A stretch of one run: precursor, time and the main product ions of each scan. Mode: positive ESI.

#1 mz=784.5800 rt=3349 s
183.9753=100;
566.4901=18;
565.4076=17;
347.1327=10;
346.2354=9;
261.1237=8;
260.1248=7;
564.4606=5;
348.2394=4;
767.5331=4;
184.9897=4;
725.6400=3;
643.6199=3;
766.7236=3

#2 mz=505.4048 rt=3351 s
487.5495=100;
488.2620=53;
483.2908=23;
223.1448=16;
433.4518=14;
469.6786=13;
403.4314=13;
283.1391=10;
366.4527=10;
253.2271=9;
486.3819=7;
455.9350=7;
183.1904=6;
489.1201=6

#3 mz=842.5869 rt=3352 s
787.4152=100;
824.7490=85;
657.6139=40;
825.8326=33;
784.6056=28;
635.2943=19;
503.1736=19;
367.4174=19;
807.8739=18;
561.4237=18;
783.7321=14;
183.9957=12;
627.6975=11;
700.7291=11

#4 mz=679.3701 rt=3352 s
184.1444=100;
621.4964=80;
662.5523=49;
661.6418=41;
185.0072=24;
373.3205=24;
623.3682=18;
581.2043=17;
325.2501=16;
660.5635=15;
527.5638=14;
451.4282=12;
619.4674=12;
429.2295=12

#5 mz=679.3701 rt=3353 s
184.1057=100;
661.4463=99;
662.4578=78;
621.4857=70;
323.2757=28;
623.3900=27;
607.6111=25;
373.3857=21;
547.6212=19;
649.4960=15;
643.6883=15;
507.0836=15;
185.0641=12;
592.2131=10

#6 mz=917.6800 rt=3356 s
470.4236=100;
469.4688=66;
899.8596=45;
900.7661=44;
471.4387=36;
832.5907=24;
618.7867=17;
309.2468=15;
639.4928=13;
803.8121=13;
615.7731=12;
524.6252=12;
490.2657=12;
858.7059=11

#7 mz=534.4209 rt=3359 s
199.1710=100;
109.1030=74;
95.0873=62;
123.1183=57;
286.9222=56;
426.2670=55;
167.8230=52;
297.1024=51;
301.2511=48;
125.0712=46

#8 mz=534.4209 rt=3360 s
447.3708=100;
516.5500=49;
506.3049=48;
517.5466=32;
506.9594=22;
478.4837=21;
515.6526=12;
489.4731=9;
199.2260=6;
448.0881=5;
475.4850=4;
525.2139=4;
445.8149=4;
474.5044=4

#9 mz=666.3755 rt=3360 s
621.3163=100;
509.1901=57;
433.1585=28;
279.1175=22;
453.1274=21;
223.0543=18;
271.2086=11;
335.1806=9;
565.2540=8;
215.1452=7;
377.0954=5;
147.1188=4;
213.1664=3;
397.0654=3

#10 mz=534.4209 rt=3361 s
447.3833=100;
516.5278=37;
506.2554=34;
517.4135=29;
515.8094=20;
506.9411=20;
478.4556=16;
489.4151=10;
479.2249=8;
525.0180=8;
474.5805=6;
462.5364=6;
311.3458=6;
498.7167=6

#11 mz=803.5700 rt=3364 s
219.1764=100;
220.1797=69;
221.1832=19;
184.0755=18;
197.8047=6;
349.1088=6;
293.2936=6;
530.7504=6;
736.3070=5;
167.8234=5;
162.8454=5;
548.6945=5;
353.3864=5;
346.2908=5

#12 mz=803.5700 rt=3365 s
219.1206=100;
220.1183=78;
786.4222=49;
221.1268=16;
730.5479=12;
203.1898=7;
784.8772=6;
729.5945=5;
618.1292=4;
562.3334=4;
204.0751=4;
561.4016=3

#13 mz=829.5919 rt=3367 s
219.1006=100;
829.5964=16;
812.6731=9;
769.6263=9;
203.1055=8;
811.6807=7;
184.0510=6;
773.5457=6;
794.7483=5;
573.6353=5;
644.6449=5;
657.2885=4;
770.7527=4;
706.4089=4

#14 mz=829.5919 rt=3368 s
219.1521=100;
769.6049=11;
771.5873=8;
770.6041=7;
811.8823=7;
203.1721=6;
573.5085=6;
183.9853=5;
773.5490=5;
784.6938=5;
812.6621=5;
794.8739=5;
644.7336=4;
811.0917=4

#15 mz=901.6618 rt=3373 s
602.6927=100;
455.4123=78;
601.5900=68;
469.5096=60;
883.6219=57;
454.4417=46;
884.9117=40;
604.7592=35;
841.8322=32;
603.7393=27;
845.7987=26;
761.2280=21;
816.7645=20;
453.4746=15

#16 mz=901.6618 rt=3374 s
884.8151=100;
602.7404=75;
455.4917=73;
454.4848=70;
601.4963=57;
883.7698=53;
603.6422=42;
604.6555=39;
453.4872=33;
845.3712=30;
615.2640=27;
485.5293=24;
343.0603=19;
860.8716=18

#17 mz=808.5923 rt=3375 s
184.0157=100;
589.4218=28;
370.1898=14;
590.4370=13;
588.4008=11;
371.2215=8;
749.6487=7;
537.5839=7;
535.5714=4;
667.7345=3;
372.1549=3;
549.6315=3;
790.7274=3;
623.6632=2

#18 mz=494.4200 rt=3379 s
449.3592=100;
439.2379=35;
448.4121=23;
422.4255=9;
476.5554=6;
447.5168=2;
477.4057=2

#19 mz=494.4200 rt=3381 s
449.3758=100;
439.1843=36;
448.3887=21;
422.4354=10;
476.5383=7;
450.1334=3;
421.4633=3;
440.4838=3;
383.2643=2

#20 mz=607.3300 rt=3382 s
551.3495=100;
336.1864=26;
337.2010=22;
495.2677=17;
335.1791=16;
280.1016=14;
550.3414=14;
272.1906=12;
279.0977=11;
494.2513=10;
273.1941=9;
271.2090=8;
281.2204=7;
589.6700=7

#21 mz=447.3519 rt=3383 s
141.0887=100;
289.0976=98;
307.2084=55;
99.0985=25;
148.9890=5

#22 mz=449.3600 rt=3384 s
141.1365=100;
291.2158=91;
290.2214=88;
142.1750=64;
309.2542=52;
308.2613=40;
85.1087=34;
289.1567=34;
431.5123=28;
100.1329=15;
307.2169=12;
149.0892=6;
192.1924=5;
150.0529=4

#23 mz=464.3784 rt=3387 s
446.4706=100;
447.4436=41;
419.3463=32;
408.4598=15;
417.4592=15;
404.4544=9;
422.4445=8;
429.4724=5;
264.2153=5;
428.4365=5;
339.3633=5;
306.3274=4;
332.3833=4;
420.4402=4

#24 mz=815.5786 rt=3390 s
219.1465=100;
184.0303=32;
798.6881=31;
630.6064=30;
233.2193=28;
797.7749=15;
742.4790=14;
609.3418=8;
195.0410=7;
362.1371=7;
621.5250=7;
203.1762=6;
597.5018=5;
545.3824=5

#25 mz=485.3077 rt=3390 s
109.1019=100;
95.0862=91;
135.1180=63;
97.1016=61;
317.3174=55;
419.0213=52;
426.4254=48;
196.2129=48;
231.2504=46;
142.9885=46;
399.8989=45;
185.0793=44;
190.1793=42;
159.1924=41

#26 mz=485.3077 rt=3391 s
467.3755=100;
377.3489=32;
413.2935=31;
468.3473=10;
359.3630=9;
403.1647=8;
429.2530=6;
369.4503=4;
179.1323=4;
203.2578=4;
457.4673=4;
205.1715=4;
375.3163=4;
403.7931=4

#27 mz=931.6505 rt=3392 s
913.8903=100;
631.8442=52;
671.4457=48;
662.7135=47;
507.7501=46;
287.0455=46;
563.2230=44;
605.5242=41;
435.1671=41;
669.4436=40;
881.6194=35;
771.6766=33;
816.0016=33;
899.5549=33

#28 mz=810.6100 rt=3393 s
184.0349=100;
537.5385=20;
551.6566=17;
523.6205=7;
625.7090=5;
792.6066=5;
793.6769=5;
185.0026=4;
751.5946=3;
565.6964=3;
509.5295=3;
669.7714=3;
186.1219=3

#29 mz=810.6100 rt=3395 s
184.0443=100;
537.6288=23;
551.6627=12;
625.6233=6;
751.6110=6;
793.7748=6;
523.5566=5;
810.5997=5;
669.7019=4;
185.0298=4;
792.8761=4;
565.6825=3;
775.9209=2

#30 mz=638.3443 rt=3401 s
582.2982=100;
621.4595=32;
581.3231=15;
620.8339=10;
583.3688=4;
526.2935=2

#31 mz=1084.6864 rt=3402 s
1011.6514=100;
1067.6909=87;
1028.0607=57;
1028.7946=52;
1066.7363=46;
1068.5814=32;
536.5952=32;
799.8997=27;
457.4814=26;
699.7388=23;
1012.2719=22;
1049.3593=19;
731.7307=19;
626.6844=18

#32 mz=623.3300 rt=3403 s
417.1481=100;
361.1096=17;
567.3109=11;
416.3539=5;
566.3379=5;
417.7548=5;
511.2723=4;
434.2015=3;
415.2298=3;
510.2287=3;
387.1901=2;
433.1954=2

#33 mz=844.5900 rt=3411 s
788.4772=100;
732.4990=17;
826.7673=7;
789.4832=5;
827.7161=4;
783.2095=4;
626.5959=4;
184.0087=3;
547.6201=3;
563.4293=3;
659.5948=3;
703.8304=3;
570.4752=3;
505.3888=2

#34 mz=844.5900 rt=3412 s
788.5422=100;
732.5176=14;
826.6711=10;
827.5844=9;
787.4076=5;
785.6433=5;
547.5872=4;
825.8177=4;
789.4052=4;
184.1692=3;
703.6831=3;
563.3336=3;
626.3963=3;
659.7446=2

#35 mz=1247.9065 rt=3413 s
1229.9463=100;
1217.5859=88;
627.4279=75;
1192.8893=64;
806.3734=57;
870.7258=49;
1027.9404=43;
994.3300=42;
613.8252=42;
919.7057=32;
464.4284=29;
926.5668=26;
1163.2629=19

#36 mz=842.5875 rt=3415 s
787.4547=100;
657.5977=59;
737.5487=25;
824.7511=24;
771.6742=20;
671.1896=19;
505.4067=19;
807.7484=18;
656.9506=18;
323.2737=17;
551.6470=17;
712.5973=15;
631.2885=14;
701.6292=14

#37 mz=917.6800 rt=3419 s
471.4059=100;
470.3801=90;
899.7074=70;
469.3626=45;
805.6531=27;
762.3856=19;
618.6964=11;
871.9579=11;
901.4711=11;
407.1846=11;
617.3057=10;
683.0425=10;
900.8315=10;
595.1130=10

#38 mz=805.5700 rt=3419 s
370.1780=100;
588.3475=77;
152.0083=25;
219.1767=21;
241.1591=19;
184.0754=5

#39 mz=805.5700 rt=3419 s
588.3872=100;
370.1884=50;
220.1873=11;
219.1659=9;
241.1744=8;
221.1662=6;
788.5758=6

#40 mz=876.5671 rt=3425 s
603.6157=100;
577.6027=98;
859.8296=48;
605.6034=35;
575.6101=28;
858.7156=22;
589.9105=13;
820.5721=10;
834.5194=9;
593.5863=9;
604.9489=9;
313.3822=8;
506.6867=8;
591.5082=8

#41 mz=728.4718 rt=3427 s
390.3315=100;
587.7146=57;
710.5052=55;
184.1296=29;
711.5336=29;
669.6221=26;
339.3930=20;
693.7401=17;
364.2959=15;
365.3735=13;
392.3432=12;
441.4826=11;
391.4365=8;
668.5597=8

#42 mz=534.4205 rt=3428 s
447.4006=100;
516.6179=68;
517.5349=35;
515.6006=24;
478.3524=17;
506.4884=15;
525.3955=9;
479.5098=6;
450.9258=5;
296.3491=4;
492.2787=3;
446.1704=3;
383.1809=3;
493.1186=3

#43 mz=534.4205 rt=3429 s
447.2952=100;
516.7393=52;
515.7347=23;
517.4865=22;
506.2237=17;
525.3510=11;
451.4539=10;
478.4106=9;
489.5587=6;
476.4506=5;
171.1816=5;
433.2488=5;
460.5174=4;
479.3903=4

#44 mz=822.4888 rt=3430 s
604.3486=100;
681.7034=53;
549.6476=39;
551.6266=37;
184.1545=29;
804.8110=21;
550.6996=19;
523.6033=18;
577.5945=17;
537.6012=15;
807.6575=12;
763.6189=12;
766.6671=9;
637.7750=8

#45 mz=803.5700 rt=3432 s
219.1793=100;
220.1890=90;
786.5712=48;
221.1704=19;
730.5065=11;
203.1991=10;
785.4918=9;
204.1627=7;
729.6967=6;
562.2784=3;
784.4303=2;
617.6095=2;
618.4626=2

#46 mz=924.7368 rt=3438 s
906.7233=100;
907.8103=24;
438.1374=21;
538.6082=21;
503.8569=21;
445.4324=19;
863.9274=19;
539.4052=18;
470.8446=17;
808.8177=17;
283.9038=16;
649.7174=16;
696.6820=14;
646.4552=14

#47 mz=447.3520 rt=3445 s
289.0854=100;
141.0800=74;
307.1954=27;
85.1113=24;
99.1076=16;
149.0587=6;
287.7662=3

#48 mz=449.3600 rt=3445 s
291.1407=100;
290.1583=96;
141.0476=79;
142.0728=64;
289.1097=40;
99.0708=30;
308.1685=27;
309.2914=27;
431.4655=17;
143.1689=15;
148.9540=7;
150.0580=4;
151.0003=3;
292.1028=2

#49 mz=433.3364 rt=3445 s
149.0250=100;
98.9853=19;
244.9998=4;
377.0924=3;
321.0307=3;
167.0363=3;
95.0869=2

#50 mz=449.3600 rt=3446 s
291.1783=100;
290.1665=92;
141.1376=76;
142.1271=71;
289.2579=38;
309.2047=30;
99.0903=26;
308.2215=20;
143.1763=17;
100.0660=15;
149.0300=9;
307.2770=5;
150.0406=4

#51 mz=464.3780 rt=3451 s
446.3805=100;
410.3920=47;
447.3095=31;
419.4125=14;
408.3959=13;
310.3346=10;
264.3249=9;
436.6720=9;
428.4772=8;
339.3876=8;
418.3959=7;
282.3261=7;
142.1461=7;
409.4998=7

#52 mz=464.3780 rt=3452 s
446.4362=100;
447.3325=44;
410.3965=35;
419.3835=23;
408.2212=18;
392.3302=16;
417.2451=13;
409.3942=11;
265.2930=10;
264.2964=9;
310.3468=8;
338.3749=8;
434.8589=7;
448.1337=6

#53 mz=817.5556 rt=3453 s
219.1765=100;
184.0753=44;
179.1085=12;
163.1134=4;
185.0796=4

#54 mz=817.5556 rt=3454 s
219.0938=100;
744.4138=57;
688.3057=26;
576.3210=15;
632.2622=14;
520.2284=5;
179.0484=5;
743.3875=4;
203.1193=4;
526.3412=4;
184.0445=3;
799.7877=3;
742.2457=2;
235.0269=2

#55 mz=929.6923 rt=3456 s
287.0033=100;
483.4377=75;
469.4917=58;
911.8513=46;
453.6961=10;
646.5461=9;
647.4384=9;
869.8561=8;
291.2221=7;
891.2040=7;
636.3560=7;
632.7432=7;
292.3026=7;
785.6060=7

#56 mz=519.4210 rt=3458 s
501.4790=100;
502.3634=29;
447.4115=19;
503.2349=10;
254.2893=9;
483.5374=8;
473.5320=7;
477.4710=6;
255.2896=5;
393.3669=4;
488.3745=4;
253.2232=4;
198.2058=4;
461.5103=4

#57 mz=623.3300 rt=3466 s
417.1758=100;
361.1306=18;
567.3312=7;
417.8627=6;
511.3372=2;
387.2016=2

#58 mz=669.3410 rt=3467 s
652.1730=100;
295.2476=71;
340.0093=22;
277.2914=7;
650.3997=5;
624.4250=3;
311.2918=2

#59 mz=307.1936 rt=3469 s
149.0046=100;
167.0085=29;
289.1536=21;
85.1073=20;
141.0827=16;
99.0749=8;
251.1237=3

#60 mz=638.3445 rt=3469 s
582.2520=100;
526.1883=28;
581.2491=12;
525.1859=8;
393.0901=7;
394.0932=6;
337.0268=3;
283.2688=2;
583.1921=2

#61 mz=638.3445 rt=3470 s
582.2932=100;
621.3312=33;
581.2515=14;
583.2510=5;
620.0557=4;
526.2801=3

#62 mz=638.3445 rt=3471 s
582.2912=100;
621.2737=38;
581.1707=17;
583.4258=4;
526.2756=3;
619.6380=2

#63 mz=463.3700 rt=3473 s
445.4414=100;
351.1548=51;
305.1354=41;
141.1265=40;
142.1079=35;
290.1719=35;
309.2119=32;
308.1700=30;
291.1506=29;
304.1718=29;
323.1960=27;
85.0895=27;
99.1171=23;
322.2639=21

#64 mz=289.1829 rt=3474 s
271.3235=100;
205.2107=37;
141.0412=22;
272.1974=19;
247.0295=18;
149.1601=18;
191.2219=18;
229.2809=16;
279.6929=11;
175.1672=11;
244.0921=11;
108.9899=9;
127.0038=7;
218.1722=7

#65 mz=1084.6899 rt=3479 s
1067.7817=100;
1011.6979=99;
1028.6079=55;
1066.9529=51;
800.0776=34;
1065.9435=33;
806.1440=26;
309.3102=21;
772.8867=15;
839.5728=14;
1048.2211=13;
787.8301=11;
722.6547=11;
699.3153=10

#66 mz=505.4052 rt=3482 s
487.4912=100;
365.4317=15;
477.5656=14;
488.4770=13;
329.3685=13;
305.3214=13;
499.4452=11;
469.5759=9;
459.6860=8;
279.2920=7;
417.1084=6;
447.4361=6;
413.5052=6;
461.6973=5

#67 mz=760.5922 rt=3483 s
184.0186=100;
575.5616=11;
314.2919=6;
619.5341=2

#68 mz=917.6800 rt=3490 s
832.8381=100;
470.3944=88;
469.4236=84;
471.3964=81;
861.5853=78;
899.7467=67;
900.7385=59;
859.8082=43;
881.7041=39;
310.3572=36;
309.2642=36;
805.4789=25;
485.4302=25;
763.4578=23

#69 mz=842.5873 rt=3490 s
184.0754=100;
787.3407=14;
767.3696=11;
731.2704=10;
125.0011=6;
751.6776=4;
394.8838=4;
91.9103=4;
320.1439=4;
91.0657=4;
270.7280=4;
532.7567=4;
103.0514=4;
702.6024=4

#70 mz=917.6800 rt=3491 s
832.8060=100;
899.9210=67;
900.8223=64;
861.7477=55;
469.4648=43;
805.4530=36;
857.7086=35;
643.7974=32;
470.5011=31;
556.7424=28;
287.0318=23;
750.9709=22;
813.5647=20;
549.5388=20

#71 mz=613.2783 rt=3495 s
501.2511=100;
500.2480=53;
340.0081=31;
557.3161=27;
95.0865=23;
109.1022=17;
556.3121=11;
123.1181=11;
445.1877=11;
239.2392=10;
499.2462=9;
444.1852=9;
97.1023=9;
111.1174=4

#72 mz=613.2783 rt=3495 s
596.2082=100;
556.3418=64;
557.3572=57;
239.1828=35;
340.0087=18;
555.3871=8;
594.8615=6;
501.3805=6;
500.3892=5;
327.3082=2;
221.2327=2;
499.3336=2

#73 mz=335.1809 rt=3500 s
279.1304=100;
243.1923=55;
271.2039=47;
223.0532=23;
277.1932=9;
215.1365=9;
213.1887=9;
281.1579=7;
317.3597=5;
305.2449=3;
193.0721=3;
205.0708=2;
280.1660=2;
197.1769=2

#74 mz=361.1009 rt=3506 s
305.0630=100;
279.1442=30;
147.0238=17;
331.1393=16;
165.0432=11;
223.0643=8;
211.0061=7;
343.3224=5;
215.1853=5;
159.0559=4;
241.1071=2;
297.2604=2;
225.0435=2;
287.1697=2

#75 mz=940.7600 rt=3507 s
884.5144=100;
922.8843=24;
923.6708=11;
533.4357=10;
317.2342=9;
806.7019=9;
283.1602=9;
708.6924=9;
460.9819=8;
811.7059=8;
286.8713=8;
922.1482=7;
406.1296=7;
829.1984=6

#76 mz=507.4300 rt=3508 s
462.4292=100;
461.4389=15;
225.0367=15;
435.5064=12;
253.0429=12;
489.4998=10;
477.2913=7;
453.5160=7;
417.4576=3;
495.3886=2;
271.0993=2;
235.0650=2

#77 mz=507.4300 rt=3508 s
462.4008=100;
461.4806=16;
224.9466=14;
489.4932=14;
253.0156=14;
435.4136=13;
477.4110=8;
453.5265=7;
417.3998=5;
271.0995=3;
460.7262=2

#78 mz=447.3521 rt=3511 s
289.1328=100;
141.1089=62;
307.2366=25;
85.0893=20;
99.0954=15;
149.0138=11;
287.8152=2

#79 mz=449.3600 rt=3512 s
291.1391=100;
290.1744=97;
141.1189=82;
142.0887=57;
289.2057=44;
431.4666=41;
85.0921=34;
309.2736=31;
99.1193=26;
308.1917=23;
86.1027=15;
143.0593=13;
100.1176=13;
148.9920=12

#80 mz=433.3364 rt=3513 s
275.1448=100;
289.2103=93;
141.1080=68;
127.1094=62;
85.1088=43;
149.0187=33;
293.1794=31;
307.2322=28;
415.4725=14;
377.2597=11;
321.0587=7;
288.2549=5;
322.9632=3;
397.4633=2

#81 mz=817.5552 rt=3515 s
184.0753=100;
219.1763=45;
185.0792=14;
817.5466=7;
676.5511=6;
163.1130=4;
612.5533=4;
305.9029=3;
110.1391=3;
383.1233=3;
101.1325=3;
243.1653=3;
637.5076=3;
427.7613=3

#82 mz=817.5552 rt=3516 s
688.4557=100;
632.3174=45;
470.2621=28;
219.1336=28;
772.6027=28;
526.2975=27;
582.3853=15;
744.5760=12;
687.6926=11;
800.6368=9;
184.0089=7;
576.2626=7;
799.6837=6;
758.6597=5

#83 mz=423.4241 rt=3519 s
369.4081=100;
405.4443=13;
349.3764=13;
331.3496=5;
351.4057=5;
387.3858=4;
95.0945=2;
123.1264=2;
109.1033=2

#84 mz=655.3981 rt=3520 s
638.4752=100;
637.6487=64;
195.0701=55;
599.2401=46;
474.6816=34;
611.4156=27;
636.6556=25;
461.5070=17;
475.6646=17;
264.3057=15;
236.2772=14;
619.6046=13;
536.7637=12;
597.8786=11

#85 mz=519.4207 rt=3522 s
501.5735=100;
500.7838=11;
502.3906=11;
447.3973=10;
487.2581=7;
405.3462=6;
281.3396=6;
263.2699=6;
503.3678=6;
253.2523=5;
509.4906=4;
273.3203=4;
421.4196=4;
151.1295=4

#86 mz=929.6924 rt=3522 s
469.4374=100;
483.4460=91;
287.0529=13;
823.9359=10;
591.3346=9;
693.6501=8;
841.6792=7;
873.8839=7;
851.6135=7;
572.7966=7;
484.3447=6;
910.8901=6;
636.5217=6;
839.4069=6

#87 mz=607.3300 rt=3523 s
551.3153=100;
336.1650=47;
550.2959=39;
280.0851=39;
279.0865=36;
337.1725=35;
494.2311=31;
335.1394=23;
495.2630=22;
272.1705=17;
298.1288=15;
297.0488=14;
281.0552=12;
241.0453=11

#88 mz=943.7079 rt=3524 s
483.4216=100;
925.7374=83;
926.9023=45;
519.1096=28;
755.5463=23;
715.7930=22;
630.6273=20;
901.7258=19;
911.7312=19;
881.7753=18;
771.8059=18;
503.4536=17;
880.9690=14;
858.8196=14

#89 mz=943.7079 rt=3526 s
483.5255=100;
925.9272=52;
926.7461=48;
858.8594=26;
726.5099=16;
883.6532=16;
743.5851=16;
865.7637=14;
681.1158=13;
432.3976=12;
667.0210=12;
698.5681=11;
486.2423=11;
885.7919=11

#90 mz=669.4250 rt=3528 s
652.3848=100;
295.3045=76;
611.3917=55;
651.5320=54;
339.9748=40;
624.3966=23;
650.5993=20;
277.2934=14;
623.1575=10;
283.3263=9;
607.6658=9;
296.0262=7;
613.2964=7;
312.2824=7

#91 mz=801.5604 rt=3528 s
219.1763=100;
184.0753=91;
185.0789=10;
387.0997=4;
356.1618=4;
500.2423=4;
425.6825=4;
730.7222=4;
232.7504=4;
141.1160=3;
152.9189=3;
306.7313=3;
111.1113=3

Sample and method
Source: Mus musculus
Acquired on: LTQ Orbitrap Velos
Preparation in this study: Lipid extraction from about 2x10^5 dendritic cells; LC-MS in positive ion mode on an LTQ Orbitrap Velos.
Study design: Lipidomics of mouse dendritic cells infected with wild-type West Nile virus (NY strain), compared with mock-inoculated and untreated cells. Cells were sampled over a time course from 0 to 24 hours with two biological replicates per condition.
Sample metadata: material: dendritic cells; method: lipidomics, positive mode, LTQ Orbitrap Velos; time: 8 h; treatment: mock inoculum
Dataset: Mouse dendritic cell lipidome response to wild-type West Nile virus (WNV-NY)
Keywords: omics, proteomics, West Nile virus
